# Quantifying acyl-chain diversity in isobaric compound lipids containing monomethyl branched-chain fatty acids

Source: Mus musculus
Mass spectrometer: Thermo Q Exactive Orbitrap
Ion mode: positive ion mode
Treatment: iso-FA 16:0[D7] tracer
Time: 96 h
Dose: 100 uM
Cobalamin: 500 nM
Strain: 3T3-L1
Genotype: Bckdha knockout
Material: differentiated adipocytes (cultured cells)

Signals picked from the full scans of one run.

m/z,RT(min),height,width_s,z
339.289,19.00,1.4e6,11,1
1545.159,19.00,9.9e5,6,1
685.624,19.00,4.5e5,7,1
1567.141,19.00,3.5e5,6,1
1130.873,19.00,3.3e5,5,2
1485.231,19.00,3.0e5,4,1
739.652,19.01,6.7e5,8,1
696.496,19.03,6.0e5,7,1
1528.204,19.03,5.8e5,6,1
1495.144,19.03,5.7e5,8,1
1571.175,19.03,3.4e5,6,1
811.594,19.04,2.4e6,6,1
778.532,19.04,1.2e6,6,1
702.506,19.04,6.3e5,7,-
854.565,19.04,6.1e5,7,1
804.550,19.06,1.6e6,5,1
625.518,19.06,1.0e6,8,1
773.616,19.06,6.9e5,6,1
885.548,19.06,3.3e5,4,1
522.596,19.07,8.4e5,10,-
788.606,19.07,7.0e5,8,-
786.540,19.07,6.5e5,4,1
728.519,19.08,2.3e6,5,1
793.546,19.08,4.5e5,7,-
672.496,19.08,3.9e5,7,-
776.580,19.08,3.6e5,7,1
534.501,19.08,3.2e5,28,-
815.628,19.10,3.7e6,7,1
1445.121,19.10,4.3e5,7,1
1486.141,19.10,3.9e5,3,-
1492.181,19.10,3.9e5,3,1
744.494,19.10,2.9e5,5,-
722.511,19.11,1.7e6,6,1
1409.093,19.11,1.3e6,3,1
741.530,19.11,1.3e6,5,1
721.584,19.11,7.6e5,6,1
1077.341,19.11,4.8e5,3,-
1432.089,19.11,3.7e5,3,-
523.600,19.11,3.6e5,9,-
736.634,19.11,2.9e5,5,-
1442.165,19.13,1.5e6,6,1
1428.124,19.13,1.3e6,4,1
862.623,19.13,1.2e6,5,1
794.569,19.13,1.1e6,6,1
1457.101,19.14,1.2e6,4,1
1439.079,19.16,7.8e5,4,1
1471.142,19.17,2.4e6,6,1
1461.140,19.17,1.4e6,8,1
716.565,19.17,5.5e5,8,-
584.560,19.17,4.4e5,6,-
1497.161,19.18,1.5e6,6,1
554.477,19.18,8.2e5,8,-
1486.072,19.18,8.2e5,5,1
1512.095,19.18,6.0e5,9,1
245.077,19.20,4.7e5,8,-
1521.155,19.20,4.2e5,10,-
570.546,19.21,1.3e6,7,1
764.606,19.21,5.9e5,6,-
1485.135,19.21,5.1e5,5,-
702.541,19.21,5.0e5,9,-
1523.174,19.21,4.4e5,7,-
752.558,19.21,3.9e5,4,-
738.645,19.23,3.2e6,6,1
519.440,19.23,3.5e5,8,-
766.573,19.26,1.8e6,7,1
1564.129,19.26,1.3e6,6,1
797.617,19.26,1.1e6,6,1
786.579,19.26,8.3e5,5,-
1496.066,19.26,7.3e5,6,1
623.503,19.26,5.2e5,4,-
1546.079,19.26,4.8e5,3,1
678.542,19.26,4.0e5,5,-
1566.144,19.27,2.0e6,6,1
1590.145,19.27,9.5e5,5,1
1522.082,19.27,7.3e5,5,1
778.574,19.27,5.8e5,11,1
1549.097,19.27,4.2e5,3,-
797.528,19.27,3.5e5,10,-
804.550,19.29,3.1e6,8,1
792.589,19.29,2.3e6,6,1
714.506,19.29,9.9e5,7,1
836.605,19.29,7.7e5,9,-
777.612,19.29,6.8e5,6,1
786.503,19.29,5.3e5,7,-
385.346,19.29,3.7e5,3,-
747.600,19.29,3.6e5,5,-
1617.162,19.29,3.5e5,3,-
866.626,19.29,2.9e5,3,-
1593.162,19.29,2.9e5,4,-
1074.306,19.30,5.3e5,4,1
1072.306,19.30,3.8e5,7,-
830.566,19.32,1.9e6,7,1
712.634,19.32,5.9e5,7,1
769.549,19.32,4.2e5,7,-
820.584,19.32,4.0e5,7,-
751.572,19.33,1.0e6,6,1
1073.307,19.33,4.1e5,5,-
812.519,19.33,3.5e5,6,1
773.581,19.34,1.2e6,6,1
861.547,19.34,3.2e5,8,1
518.492,19.37,1.8e6,6,1
601.518,19.37,1.6e6,9,1
627.534,19.37,1.5e6,8,1
536.503,19.37,1.1e6,6,1
534.500,19.37,3.6e5,25,-
887.562,19.37,3.3e5,7,1
744.493,19.39,1.8e6,5,1
770.510,19.39,1.0e6,10,1
697.586,19.39,8.9e5,8,1
1480.067,19.39,5.2e5,4,1
796.524,19.39,4.4e5,16,-
736.586,19.39,4.3e5,6,1
759.644,19.39,3.3e5,5,-
1444.014,19.39,2.9e5,4,1
1506.083,19.40,3.4e5,6,1
815.628,19.42,2.7e6,7,1
634.578,19.42,4.8e5,9,1
803.543,19.42,3.4e5,28,-
806.566,19.43,1.7e6,8,1
520.508,19.43,1.7e6,6,1
538.519,19.43,7.0e5,8,1
264.268,19.43,6.1e5,6,1
812.555,19.43,4.0e5,6,1
1448.068,19.43,4.0e5,6,1
818.627,19.43,3.7e5,8,1
1422.124,19.43,3.3e5,4,1
738.529,19.43,3.3e5,5,1
712.488,19.45,1.3e6,7,1
755.619,19.45,6.4e5,7,1
584.562,19.45,5.8e5,7,1
549.487,19.46,1.2e6,7,1
1474.085,19.46,4.1e5,6,1
816.589,19.47,3.0e6,7,1
820.584,19.47,8.5e5,5,1
451.361,19.47,8.1e5,34,1
1430.022,19.47,5.6e5,4,1
1406.021,19.47,4.6e5,5,1
447.395,19.47,3.1e5,21,1
762.504,19.49,1.7e6,7,1
738.503,19.49,1.6e6,9,1
575.503,19.49,1.2e6,8,1
1456.036,19.49,9.6e5,5,1
710.512,19.49,6.8e5,8,-
793.636,19.49,5.1e5,10,-
1498.079,19.49,3.1e5,7,1
842.625,19.50,1.7e6,6,1
599.503,19.50,7.2e5,7,1
551.527,19.50,5.1e5,6,1
727.571,19.52,1.6e6,6,1
603.534,19.52,1.4e6,9,1
868.641,19.52,1.2e6,7,1
799.633,19.52,9.4e5,8,1
429.240,19.52,5.9e5,29,-
1482.049,19.52,5.5e5,6,1
438.348,19.52,4.7e5,33,-
803.627,19.52,3.2e5,7,-
450.357,19.53,2.7e6,34,-
788.519,19.53,1.4e6,7,1
699.602,19.53,1.3e6,7,1
777.553,19.53,5.1e5,7,-
625.519,19.53,4.9e5,8,1
435.321,19.53,4.8e5,29,-
668.618,19.53,4.7e5,9,1
1506.050,19.53,3.9e5,6,1
711.514,19.53,3.0e5,6,-
792.552,19.55,2.2e6,7,1
837.546,19.55,3.5e5,10,-
725.530,19.55,3.0e5,6,-
540.534,19.56,3.1e6,6,1
413.266,19.57,3.5e6,30,1
834.600,19.57,2.3e6,8,1
752.605,19.57,4.5e5,7,-
690.542,19.59,3.1e6,6,1
887.563,19.59,2.5e6,8,1
904.590,19.59,1.9e6,8,1
830.566,19.59,1.6e6,7,1
705.559,19.59,6.9e5,6,1
778.538,19.59,3.9e5,6,1
779.628,19.59,3.2e5,9,1
932.620,19.59,3.0e5,6,1
909.546,19.60,9.6e5,8,1
1496.306,19.62,1.9e6,4,1
1556.237,19.62,1.1e6,4,1
1532.234,19.62,7.8e5,5,1
775.632,19.63,3.5e6,7,1
610.624,19.63,1.8e6,7,1
1494.219,19.63,8.8e5,4,1
1464.211,19.63,4.3e5,4,1
582.593,19.63,3.9e5,6,1
554.562,19.63,3.8e5,6,1
653.550,19.63,3.1e5,7,1
596.608,19.65,1.6e6,7,1
1514.225,19.65,8.6e5,5,1
794.562,19.65,4.2e5,14,1
817.643,19.66,1.4e6,7,1
620.644,19.66,5.7e5,7,1
742.538,19.68,3.7e6,8,1
788.555,19.68,2.6e6,7,1
738.540,19.68,1.4e6,6,1
736.526,19.68,6.4e5,14,1
1482.124,19.68,3.8e5,5,1
612.181,19.68,3.7e5,9,-
1532.142,19.68,3.6e5,4,1
1512.135,19.68,3.2e5,5,1
796.583,19.69,3.7e6,6,1
801.649,19.69,6.6e5,8,1
531.547,19.70,3.1e6,6,1
553.529,19.70,7.6e5,6,1
813.609,19.70,7.4e5,7,1
800.578,19.70,7.2e5,6,1
822.598,19.70,6.6e5,10,1
512.529,19.70,4.1e5,6,-
492.404,19.72,3.0e6,32,1
692.558,19.72,2.2e6,7,1
770.509,19.72,2.2e6,6,1
814.572,19.72,1.2e6,6,1
610.184,19.72,8.3e5,9,1
506.493,19.72,5.1e5,7,1
778.536,19.72,3.5e5,5,1
826.594,19.72,3.5e5,8,-
618.652,19.72,3.2e5,6,1
818.604,19.73,1.8e6,9,1
841.643,19.73,1.4e6,7,1
796.526,19.73,7.9e5,6,1
747.600,19.73,7.8e5,8,1
524.503,19.73,3.0e5,5,-
753.553,19.75,1.6e6,5,-
479.392,19.75,1.5e6,33,-
1147.327,19.75,4.4e5,5,1
724.569,19.75,3.6e5,5,1
1146.327,19.75,3.4e5,5,-
832.691,19.75,3.1e5,6,-
1479.093,19.75,3.0e5,5,-
702.586,19.78,1.1e6,6,1
1489.134,19.78,6.8e5,3,1
1515.144,19.78,5.5e5,4,-
1472.177,19.79,1.3e6,5,1
596.488,19.79,1.2e6,8,1
536.503,19.79,8.7e5,8,1
836.544,19.79,5.5e5,12,-
371.304,19.79,3.6e5,5,-
339.288,19.79,3.5e5,5,-
554.514,19.79,3.1e5,5,-
590.426,19.79,3.1e5,34,-
762.527,19.80,2.1e6,12,-
779.566,19.80,1.7e6,7,1
812.546,19.80,1.4e6,11,1
730.566,19.80,9.1e5,7,-
1459.179,19.80,8.4e5,4,1
838.558,19.80,8.2e5,12,-
1498.191,19.80,7.7e5,5,1
615.534,19.80,6.6e5,5,1
1481.213,19.80,5.6e5,4,-
590.551,19.80,5.3e5,6,-
1494.155,19.80,4.5e5,5,-
606.508,19.80,3.9e5,6,-
1457.165,19.80,3.7e5,3,-
484.282,19.80,2.9e5,7,-
656.524,19.82,1.5e6,7,1
1507.137,19.82,9.1e5,4,1
261.148,19.82,6.0e5,8,-
1536.212,19.82,5.0e5,3,-
236.617,19.82,3.5e5,5,-
369.351,19.83,1.7e6,10,-
563.537,19.83,9.1e5,8,-
448.350,19.83,7.8e5,13,-
790.574,19.83,4.7e5,8,-
711.566,19.85,3.2e6,6,1
550.628,19.85,2.8e6,8,1
406.252,19.85,2.1e6,11,1
788.517,19.85,2.0e6,4,1
792.553,19.85,1.4e6,7,1
711.602,19.85,1.0e6,7,1
625.518,19.85,8.7e5,6,-
1577.219,19.85,6.6e5,7,1
704.557,19.85,6.0e5,4,-
805.586,19.85,5.4e5,8,-
839.562,19.85,5.1e5,9,-
1530.213,19.85,3.7e5,5,-
820.622,19.86,2.5e6,6,1
1525.194,19.86,1.8e6,6,1
1534.252,19.86,1.5e6,7,1
1325.902,19.86,1.3e6,4,1
860.614,19.86,8.6e5,6,1
751.632,19.86,8.6e5,9,1
775.634,19.86,8.4e5,8,-
816.587,19.86,7.1e5,7,1
740.555,19.86,6.3e5,9,-
568.492,19.86,6.0e5,6,-
844.642,19.86,2.9e5,6,-
706.495,19.87,3.6e6,5,-
707.493,19.87,3.5e6,6,-
685.435,19.87,3.0e6,5,1
383.140,19.87,2.2e6,6,1
832.581,19.87,2.1e6,5,1
694.496,19.87,2.1e6,6,1
1551.206,19.87,1.8e6,7,1
758.566,19.87,1.5e6,9,-
439.203,19.87,1.5e6,6,1
495.266,19.87,1.1e6,5,-
721.508,19.87,1.0e6,4,-
763.531,19.87,7.2e5,17,-
703.575,19.87,6.3e5,13,-
739.598,19.87,6.2e5,9,-
528.500,19.87,6.1e5,8,-
706.611,19.87,5.7e5,3,-
551.328,19.87,5.6e5,7,-
733.556,19.87,5.4e5,15,-
251.046,19.87,5.2e5,5,-
604.538,19.87,3.9e5,10,-
564.539,19.87,3.0e5,8,-
704.522,19.89,2.8e6,6,1
607.390,19.89,2.4e6,6,1
730.538,19.89,2.0e6,6,1
774.672,19.89,1.8e6,7,1
856.581,19.89,1.6e6,5,1
775.597,19.89,6.3e5,6,1
1569.163,19.89,5.0e5,16,-
787.555,19.89,4.6e5,7,-
1466.139,19.90,6.1e5,3,-
1602.225,19.90,4.8e5,3,-
822.539,19.90,3.8e5,5,-
429.240,19.90,3.7e5,7,-
1594.178,19.90,3.5e5,5,-
746.510,19.92,3.0e6,7,1
759.603,19.92,2.6e6,6,-
754.537,19.92,2.2e6,6,1
1491.150,19.92,9.8e5,5,1
707.572,19.92,9.2e5,9,-
696.496,19.92,7.7e5,6,-
370.354,19.92,6.4e5,9,-
629.550,19.92,3.7e5,7,-
749.581,19.93,1.4e6,5,-
708.575,19.93,8.9e5,8,1
1508.105,19.93,8.1e5,3,1
1399.037,19.93,8.0e5,4,1
825.649,19.93,7.3e5,6,1
361.273,19.93,7.2e5,8,1
1534.120,19.93,5.1e5,8,1
1517.162,19.93,4.4e5,4,-
780.555,19.93,3.8e5,7,-
816.636,19.93,3.2e5,6,-
1448.047,19.95,2.1e6,4,1
1474.062,19.95,2.0e6,5,1
799.598,19.95,2.0e6,8,1
364.261,19.95,1.2e6,7,1
484.282,19.95,1.1e6,7,1
1518.155,19.95,9.9e5,4,1
266.284,19.95,7.4e5,6,-
609.524,19.95,7.1e5,9,1
1500.078,19.95,6.2e5,7,1
533.492,19.95,5.8e5,6,-
713.617,19.95,5.5e5,6,-
1424.048,19.95,5.3e5,5,1
390.276,19.95,4.0e5,8,-
793.643,19.96,3.5e6,16,1
1458.090,19.96,1.7e6,6,1
1501.190,19.96,7.4e5,6,1
843.659,19.96,6.2e5,9,-
827.686,19.97,7.0e5,5,-
1544.158,19.97,6.4e5,13,1
851.662,19.97,4.0e5,8,-
1484.106,19.99,3.0e6,6,1
1468.132,19.99,2.9e6,4,1
792.589,19.99,2.0e6,8,1
772.525,19.99,1.6e6,9,1
801.671,19.99,1.4e6,5,1
1434.089,19.99,5.1e5,3,-
527.552,19.99,5.1e5,5,1
837.647,19.99,3.4e5,4,-
1510.120,20.00,2.8e6,7,1
556.493,20.00,2.0e6,6,1
521.455,20.00,1.4e6,5,1
285.242,20.00,7.0e5,6,-
1506.085,20.00,5.3e5,5,1
589.553,20.00,4.0e5,3,-
545.563,20.00,3.4e5,5,-
561.449,20.00,3.1e5,5,-
1536.134,20.02,9.1e5,6,1
632.524,20.03,7.3e5,7,-
783.605,20.03,3.1e5,7,-
704.558,20.05,1.3e6,7,1
699.566,20.05,8.5e5,7,1
798.540,20.05,8.5e5,16,1
588.468,20.05,3.0e5,14,-
1554.223,20.05,2.9e5,16,-
565.482,20.06,1.3e6,6,1
1542.142,20.06,6.5e5,8,1
1574.195,20.06,6.2e5,6,-
1528.213,20.06,6.1e5,11,1
795.650,20.06,4.8e5,10,-
1517.198,20.06,4.6e5,4,-
755.630,20.07,2.5e6,8,1
732.659,20.07,2.3e6,7,1
1491.184,20.07,1.7e6,5,1
757.589,20.07,1.3e6,7,1
761.645,20.07,1.3e6,9,-
753.592,20.07,9.4e5,6,1
1568.160,20.07,5.4e5,9,-
844.641,20.07,4.8e5,5,1
